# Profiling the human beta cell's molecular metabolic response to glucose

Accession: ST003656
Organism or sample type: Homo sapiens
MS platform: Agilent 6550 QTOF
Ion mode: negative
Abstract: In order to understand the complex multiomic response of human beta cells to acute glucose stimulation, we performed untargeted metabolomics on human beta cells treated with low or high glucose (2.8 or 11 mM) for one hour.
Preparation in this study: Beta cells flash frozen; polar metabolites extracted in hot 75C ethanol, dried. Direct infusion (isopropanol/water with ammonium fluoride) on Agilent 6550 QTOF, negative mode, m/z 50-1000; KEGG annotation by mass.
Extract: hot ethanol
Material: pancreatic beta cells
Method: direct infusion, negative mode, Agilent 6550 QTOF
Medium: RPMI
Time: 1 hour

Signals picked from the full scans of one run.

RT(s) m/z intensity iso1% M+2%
36 405.043 2.3e5 9 -
36 257.057 2.3e5 9 -
36 301.061 2.0e5 10 -
36 539.159 1.9e5 - -
36 885.548 1.9e5 52 29
36 238.154 1.9e5 - -
36 750.542 1.7e5 42 24
36 796.565 1.6e5 47 -
36 581.147 1.4e5 - -
36 824.596 1.3e5 50 -
36 766.537 1.3e5 48 38
36 798.580 1.2e5 43 -
36 748.527 1.2e5 48 -
36 742.538 1.1e5 43 -
36 623.135 1.0e5 - -
36 822.576 8.9e4 43 -
36 861.548 8.8e4 73 -
36 776.559 8.7e4 51 -
36 757.251 8.3e4 - -
36 235.075 7.6e4 - -
36 778.574 7.0e4 45 -
36 665.123 7.0e4 - -
36 417.154 6.7e4 - -
36 744.552 6.7e4 41 -
36 343.049 6.6e4 - -
36 804.589 6.6e4 50 -
36 180.934 6.1e4 - -
36 306.076 5.6e4 - -
36 707.111 5.5e4 - -
36 242.079 5.5e4 - -
36 848.596 5.1e4 55 -
36 222.922 4.6e4 - -
36 146.046 4.6e4 - -
36 772.568 4.4e4 - -
36 846.576 4.2e4 49 -
36 770.560 4.1e4 - -
36 172.036 4.0e4 - -
36 774.601 4.0e4 - -
36 859.532 3.7e4 85 -
36 746.511 3.7e4 67 -
36 884.712 3.6e4 - -
36 994.652 3.6e4 - -
36 241.091 3.6e4 - -
36 838.553 3.5e4 - -
36 700.527 3.5e4 - -
36 857.517 3.5e4 65 -
36 802.573 3.4e4 - -
36 168.028 3.4e4 - -
36 153.868 3.4e4 - -
36 883.534 3.4e4 71 -
36 1022.683 3.3e4 - -
36 800.563 3.3e4 - -
36 996.666 3.3e4 - -
36 741.568 3.1e4 - -
36 764.515 3.1e4 - -
36 536.503 2.9e4 - -
36 828.588 2.8e4 - -
36 740.523 2.7e4 - -
36 749.100 2.7e4 - -
36 840.567 2.6e4 - -
36 788.541 2.5e4 - -
36 774.542 2.4e4 - -
36 698.511 2.4e4 - -
36 133.014 2.4e4 - -
36 786.525 2.3e4 - -
36 835.529 2.3e4 - -
36 736.527 2.3e4 - -
36 771.518 2.3e4 - -
36 833.517 2.3e4 - -
36 716.521 2.3e4 - -
36 810.525 2.2e4 - -
36 726.543 2.1e4 - -
36 540.051 2.1e4 - -
36 219.081 1.9e4 - -
36 112.929 1.9e4 - -
36 81.953 1.5e4 - -
36 374.249 1.5e6 - -
36 238.097 1.5e6 - -
36 239.091 1.4e6 - -
36 375.249 1.2e6 20 2
36 613.347 7.4e5 28 -
36 283.264 5.9e5 22 2
36 237.199 4.6e5 - -
36 237.214 4.1e5 - -
36 237.247 3.8e5 - -
36 374.342 3.2e5 - -
36 240.091 2.6e5 - -
36 337.038 2.4e5 - -
36 379.027 1.7e5 9 -
36 513.145 1.6e5 23 19
36 421.015 1.5e5 11 -
36 447.031 1.5e5 - -
36 555.130 1.4e5 20 39
36 174.041 1.3e5 - -
36 820.563 1.2e5 48 -
36 463.003 1.1e5 - -
36 597.118 9.2e4 - -
36 385.037 9.0e4 - -
36 489.019 8.3e4 - -
36 546.979 7.3e4 - -
36 639.107 6.8e4 - -
36 531.007 6.4e4 - -
36 275.047 5.9e4 - -
36 191.020 5.9e4 - -
36 197.808 5.8e4 - -
36 681.095 5.6e4 - -
36 427.025 5.2e4 - -
36 723.083 4.9e4 - -
36 160.842 4.7e4 - -
36 815.210 4.5e4 - -
36 195.811 4.4e4 - -
36 438.214 4.4e4 - -
36 162.839 4.4e4 - -
36 588.967 4.2e4 - -
36 564.343 3.9e4 - -
36 179.840 3.9e4 - -
36 145.062 3.7e4 - -
36 207.081 3.7e4 - -
36 572.995 3.5e4 - -
36 181.837 3.4e4 - -
36 655.078 3.4e4 - -
36 193.065 3.3e4 - -
36 442.997 3.2e4 - -
36 599.115 3.1e4 - -
36 739.054 3.1e4 - -
36 680.574 3.0e4 48 -
36 765.071 3.0e4 - -
36 179.056 2.8e4 - -
36 834.520 2.3e4 - -
36 901.362 2.3e4 - -
36 328.058 2.3e4 - -
36 684.596 2.2e4 - -
36 641.104 2.1e4 - -
36 614.983 2.1e4 - -
36 469.013 2.1e4 - -
36 836.535 2.1e4 - -
36 904.539 2.0e4 - -
36 526.974 1.9e4 - -
36 741.051 1.9e4 - -
36 134.865 1.4e4 - -
37 785.473 1.9e5 47 40
37 396.226 1.6e5 24 -
37 136.892 1.0e5 - -
37 504.991 9.5e4 - -
37 794.545 8.6e4 47 -
37 339.036 8.2e4 - -
37 682.589 5.7e4 45 -
37 818.545 5.0e4 58 -
37 359.020 4.2e4 - -
37 630.956 3.9e4 - -
37 844.561 3.3e4 57 -
37 816.531 3.3e4 51 -
37 604.939 3.2e4 - -
37 317.032 3.1e4 - -
37 737.534 2.8e4 - -
37 697.066 2.6e4 - -
37 506.988 2.5e4 - -
37 484.985 2.4e4 - -
37 454.185 2.3e4 - -
37 672.944 2.2e4 - -
37 654.558 2.0e4 - -
37 548.976 1.8e4 - -
37 798.908 1.8e4 - -
37 713.036 1.7e4 - -
37 311.974 1.6e4 - -
37 842.547 1.5e4 - -
37 130.087 1.4e4 - -
38 237.182 7.0e5 - -
38 435.957 1.5e5 - -
38 454.852 7.0e4 - -
38 478.974 6.7e4 - -
38 396.994 6.6e4 - -
38 135.045 6.1e4 - -
38 396.891 4.7e4 81 -
38 578.921 3.3e4 - -
38 646.927 3.2e4 - -
38 346.856 3.2e4 - -
38 571.103 3.0e4 - -
38 564.947 2.8e4 - -
38 662.898 2.4e4 - -
38 265.108 1.9e4 - -
38 704.886 1.9e4 - -
38 95.952 1.9e4 - -
38 500.957 1.9e4 - -
38 666.450 1.8e4 - -
38 325.252 1.8e4 - -
38 480.868 1.7e4 - -
38 648.923 1.7e4 - -
38 446.803 1.6e4 - -
38 573.101 1.6e4 - -
38 715.034 1.5e4 - -
38 132.900 1.5e4 - -
38 437.953 1.4e4 - -
39 410.224 1.4e6 - -
39 295.051 1.3e6 17 59
39 612.345 1.3e6 - -
39 412.220 9.7e5 28 4
39 298.943 7.7e5 6 5
39 411.225 7.7e5 - -
39 255.233 5.9e5 - -
39 92.928 5.2e5 - -
39 94.925 3.7e5 - -
39 955.971 2.1e5 20 33
39 311.023 1.9e5 11 44
39 353.009 1.9e5 9 67
39 410.967 1.2e5 - -
39 412.964 1.1e5 - -
39 394.997 1.1e5 - -
39 436.985 1.0e5 - -
39 249.080 9.8e4 - -
39 613.089 9.2e4 20 72
39 792.531 9.0e4 49 -
39 572.480 8.9e4 38 36
39 470.923 8.3e4 - -
39 520.962 7.8e4 - -
39 370.876 7.5e4 - -
39 452.956 7.4e4 - -
39 390.239 7.3e4 27 -
39 468.926 6.9e4 - -
39 218.103 6.9e4 - -
39 421.143 6.6e4 28 38
39 454.953 6.6e4 - -
39 96.922 6.4e4 - -
39 470.823 6.3e4 - -
39 438.982 6.0e4 - -
39 480.970 5.8e4 - -
39 171.012 5.6e4 - -
39 536.933 5.4e4 - -
39 386.848 5.2e4 - -
39 252.831 4.9e4 - -
39 381.024 4.9e4 - -
39 486.794 4.8e4 - -
39 236.860 4.5e4 - -
39 494.945 4.5e4 - -
39 218.894 4.5e4 - -
39 234.864 4.4e4 - -
39 250.834 4.4e4 - -
39 522.959 4.4e4 - -
39 538.930 4.3e4 - -
39 423.011 4.2e4 - -
39 554.900 4.2e4 - -
39 360.830 4.1e4 - -
39 472.920 4.1e4 - -
39 428.836 4.0e4 - -
39 673.044 4.0e4 - -
39 671.047 4.0e4 - -
39 496.941 3.9e4 - -
39 268.801 3.9e4 - -
39 488.790 3.5e4 - -
39 570.870 3.4e4 - -
39 414.961 3.4e4 - -
39 318.841 3.3e4 - -
39 552.903 3.3e4 - -
39 528.881 3.3e4 - -
39 646.696 3.1e4 - -
39 368.982 3.1e4 - -
39 630.726 3.1e4 60 -
39 628.729 3.1e4 79 -
39 512.912 3.1e4 - -
39 432.202 3.0e4 - -
39 265.147 2.9e4 - -
39 378.796 2.9e4 - -
39 662.667 2.8e4 - -
39 580.918 2.8e4 - -
39 376.800 2.7e4 - -
39 320.838 2.7e4 86 -
39 864.788 2.7e4 - -
39 486.896 2.6e4 - -
39 848.818 2.6e4 - -
39 520.732 2.6e4 - -
39 416.980 2.6e4 - -
39 586.841 2.6e4 - -
39 644.700 2.6e4 - -
39 338.041 2.6e4 - -
39 510.915 2.6e4 - -
39 428.938 2.5e4 - -
39 568.873 2.5e4 - -
39 280.952 2.5e4 - -
39 830.850 2.5e4 - -
39 596.889 2.5e4 - -
39 357.002 2.4e4 - -
39 814.879 2.4e4 - -
39 426.941 2.4e4 - -
39 254.828 2.4e4 - -
39 266.804 2.4e4 - -
39 270.798 2.3e4 - -
39 731.003 2.3e4 - -
39 388.844 2.3e4 - -
39 620.910 2.3e4 - -
39 334.812 2.3e4 - -
39 370.979 2.2e4 - -
39 678.638 2.2e4 - -
39 880.759 2.2e4 - -
39 572.867 2.1e4 - -
39 456.949 2.1e4 - -
39 755.025 2.1e4 - -
39 526.884 2.1e4 - -
39 404.815 2.0e4 - -
39 680.865 2.0e4 - -
39 570.464 2.0e4 - -
39 788.962 2.0e4 - -
39 530.878 2.0e4 - -
39 657.074 2.0e4 - -
39 594.892 1.9e4 - -
39 680.634 1.9e4 - -
39 772.992 1.9e4 - -
39 862.792 1.9e4 - -
39 729.006 1.9e4 - -
39 660.670 1.8e4 - -
39 420.785 1.7e4 - -
39 418.975 1.7e4 - -
39 757.022 1.7e4 - -
39 622.906 1.7e4 - -
39 638.877 1.6e4 - -
39 209.154 1.5e4 - -
39 372.872 1.5e4 - -
39 238.857 1.4e4 - -
39 680.466 1.3e4 - -
39 237.119 1.5e6 - -
39 215.033 5.2e5 8 36
39 344.860 7.4e4 - -
39 354.904 6.5e4 - -
39 412.864 6.1e4 - -
39 244.911 6.0e4 - -
39 61.988 5.8e4 - -
39 401.009 5.3e4 - -
39 437.239 5.3e4 27 -
39 128.035 5.1e4 - -
39 562.951 5.0e4 - -
39 302.871 4.5e4 - -
39 596.788 3.9e4 - -
39 76.957 3.6e4 - -
39 135.894 3.5e4 - -
39 502.765 3.4e4 - -
39 504.761 3.3e4 - -
39 362.826 3.3e4 - -
39 402.819 3.0e4 - -
39 580.816 3.0e4 - -
39 472.820 2.9e4 - -
39 330.884 2.8e4 - -
39 614.755 2.7e4 - -
39 204.921 2.6e4 - -
39 220.890 2.6e4 - -
39 336.808 2.3e4 - -
39 496.840 2.3e4 - -
39 846.821 2.2e4 - -
39 394.767 2.1e4 - -
39 518.736 2.1e4 - -
39 598.784 2.1e4 - -
39 832.847 2.0e4 - -
39 664.664 2.0e4 - -
39 664.895 1.9e4 - -
39 896.730 1.9e4 - -
39 430.832 1.9e4 - -
39 556.897 1.8e4 - -
39 678.869 1.8e4 - -
39 606.936 1.7e4 - -
39 458.968 1.7e4 - -
39 418.789 1.7e4 - -
39 722.853 1.6e4 - -
39 456.848 1.4e4 - -
39 636.881 1.4e4 - -
40 134.895 2.8e5 - -
40 328.888 1.4e5 - -
40 312.916 1.4e5 - -
40 270.928 1.0e5 - -
40 286.900 6.7e4 - -
40 438.880 4.6e4 - -
40 465.000 2.9e4 - -
40 89.024 2.6e4 - -
40 444.807 2.4e4 - -
40 304.867 2.3e4 - -
40 688.916 2.3e4 - -
40 195.982 2.3e4 - -
40 652.435 2.2e4 - -
40 110.975 2.0e4 - -
40 512.812 2.0e4 - -
40 538.828 1.8e4 - -
40 246.908 1.6e4 - -
40 706.882 1.5e4 - -
40 88.040 1.4e4 - -
41 122.970 7.4e5 - -
41 186.952 4.5e5 - -
41 228.940 1.5e5 - -
41 202.924 1.3e5 - -
41 256.236 1.2e5 11 -
41 123.969 4.3e4 - -
41 571.164 3.8e4 - -
41 124.966 2.9e4 - -
41 144.963 2.7e4 - -
41 385.166 1.8e4 - -
41 260.884 1.7e4 - -
41 137.033 1.5e4 - -
41 132.868 1.4e4 - -
41 418.208 1.3e4 - -
41 902.523 1.3e4 - -
41 405.171 2.1e5 25 -
41 60.987 6.4e4 - -
41 374.216 1.3e4 - -
42 264.909 1.7e4 - -
